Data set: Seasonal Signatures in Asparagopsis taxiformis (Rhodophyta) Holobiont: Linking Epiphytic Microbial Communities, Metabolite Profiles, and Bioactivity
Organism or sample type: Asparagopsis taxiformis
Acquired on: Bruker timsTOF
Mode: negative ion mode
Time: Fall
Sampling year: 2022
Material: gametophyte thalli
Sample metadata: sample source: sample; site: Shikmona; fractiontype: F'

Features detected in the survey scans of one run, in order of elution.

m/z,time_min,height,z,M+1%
204.971,13.50,1.5e3,-,-
434.846,13.52,2.5e3,-,-
394.851,13.59,4.0e3,-,-
440.861,13.61,3.5e3,-,-
244.906,13.61,2.6e3,-,-
262.908,13.61,1.4e3,-,-
246.943,13.61,1.4e3,-,-
506.832,13.62,2.3e3,-,-
456.835,13.64,1.5e3,-,-
310.935,13.66,1.5e3,-,-
144.965,13.68,4.4e3,-,-
416.843,13.68,2.2e3,-,-
306.898,13.68,1.9e3,-,-
299.045,13.70,3.5e3,-,-
343.063,13.70,2.0e3,-,-
321.081,13.70,1.7e3,-,-
376.907,13.70,1.5e3,-,-
221.067,13.72,5.8e3,-,-
301.052,13.72,4.7e3,-,-
339.003,13.72,3.4e3,-,-
407.017,13.72,2.3e3,-,-
341.045,13.72,1.4e3,-,-
512.981,13.74,2.0e3,-,-
220.147,13.77,6.0e3,-,-
315.158,13.77,3.9e3,-,-
390.832,13.80,2.0e3,-,-
170.845,13.80,1.3e3,-,-
166.957,13.82,1.3e3,-,-
204.914,13.84,3.1e3,-,-
161.100,13.84,1.5e3,-,-
237.099,13.84,1.3e3,-,-
350.840,13.85,2.7e3,-,-
456.804,13.85,1.6e3,-,-
174.841,13.85,1.5e3,-,-
182.825,13.87,1.3e3,-,-
220.914,13.87,1.3e3,-,-
344.823,13.87,1.1e3,-,-
116.972,13.89,1.1e3,-,-
140.978,13.91,3.3e3,-,-
277.184,13.92,5.2e3,-,-
300.811,13.92,1.3e3,-,-
292.193,13.94,4.5e3,-,-
286.891,13.94,2.1e3,-,-
291.201,13.98,4.6e3,-,-
206.155,13.98,2.6e3,-,-
311.169,14.02,2.5e3,-,-
178.903,14.03,5.2e3,-,-
352.863,14.03,2.2e3,-,-
325.185,14.07,3.1e3,-,-
305.216,14.07,2.8e3,-,-
339.200,14.15,3.9e3,-,-
274.182,14.17,1.9e3,-,-
156.955,14.17,1.5e3,-,-
473.283,14.23,2.9e3,-,-
196.869,14.23,2.0e3,-,-
443.142,14.23,1.8e3,-,-
469.238,14.25,1.4e3,-,-
429.214,14.28,2.7e3,-,-
199.171,14.30,3.8e3,-,-
216.854,14.32,2.2e3,-,-
419.152,14.34,3.3e3,-,-
216.833,14.34,1.6e3,-,-
256.847,14.35,2.3e3,-,-
383.175,14.35,1.4e3,-,-
641.573,14.37,3.4e3,-,-
704.300,14.37,1.6e3,-,-
115.921,14.37,1.3e3,-,-
375.294,14.39,2.5e3,-,-
520.394,14.39,1.5e3,-,-
367.164,14.41,1.7e3,-,-
587.339,14.41,1.4e3,-,-
533.352,14.42,3.0e3,-,-
307.196,14.42,2.4e3,-,-
225.186,14.42,2.3e3,-,-
343.268,14.42,1.8e3,-,-
170.845,14.42,1.7e3,-,-
221.067,14.42,1.7e3,-,-
327.180,14.42,1.6e3,-,-
677.550,14.44,5.1e3,1,59
174.887,14.44,3.1e3,-,-
429.247,14.44,2.7e3,-,-
449.295,14.44,2.2e3,-,-
617.483,14.44,1.7e3,-,-
130.944,14.44,1.3e3,-,-
701.594,14.46,5.2e3,1,53
467.231,14.46,2.4e3,-,-
306.200,14.48,5.9e3,-,-
312.291,14.48,4.0e3,-,-
511.360,14.48,3.4e3,-,-
213.186,14.48,2.4e3,-,-
642.576,14.48,2.0e3,-,-
174.841,14.48,1.7e3,-,-
100.934,14.49,3.8e3,-,-
519.391,14.49,3.4e3,-,-
679.548,14.49,2.9e3,-,-
534.354,14.49,1.3e3,-,-
687.579,14.51,2.2e3,-,-
465.224,14.51,1.9e3,-,-
198.897,14.51,1.7e3,-,-
184.864,14.51,1.7e3,-,-
534.409,14.53,3.0e3,-,-
510.365,14.53,2.8e3,-,-
453.271,14.53,2.3e3,-,-
135.895,14.53,1.9e3,-,-
688.582,14.53,1.6e3,-,-
423.027,14.53,1.3e3,-,-
284.260,14.54,2.3e3,-,-
365.219,14.54,1.0e3,-,-
172.958,14.56,3.0e3,-,-
468.289,14.56,2.3e3,-,-
676.270,14.56,1.3e3,-,-
700.325,14.58,2.7e3,-,-
680.550,14.58,1.5e3,-,-
686.310,14.58,1.4e3,-,-
276.799,14.58,1.3e3,-,-
299.045,14.60,1.4e3,-,-
136.892,14.61,4.9e3,-,-
154.947,14.61,2.8e3,-,-
240.079,14.61,1.8e3,-,-
158.939,14.61,1.2e3,-,-
239.202,14.63,2.9e3,-,-
236.916,14.69,1.1e3,-,-
276.875,14.72,2.5e3,-,-
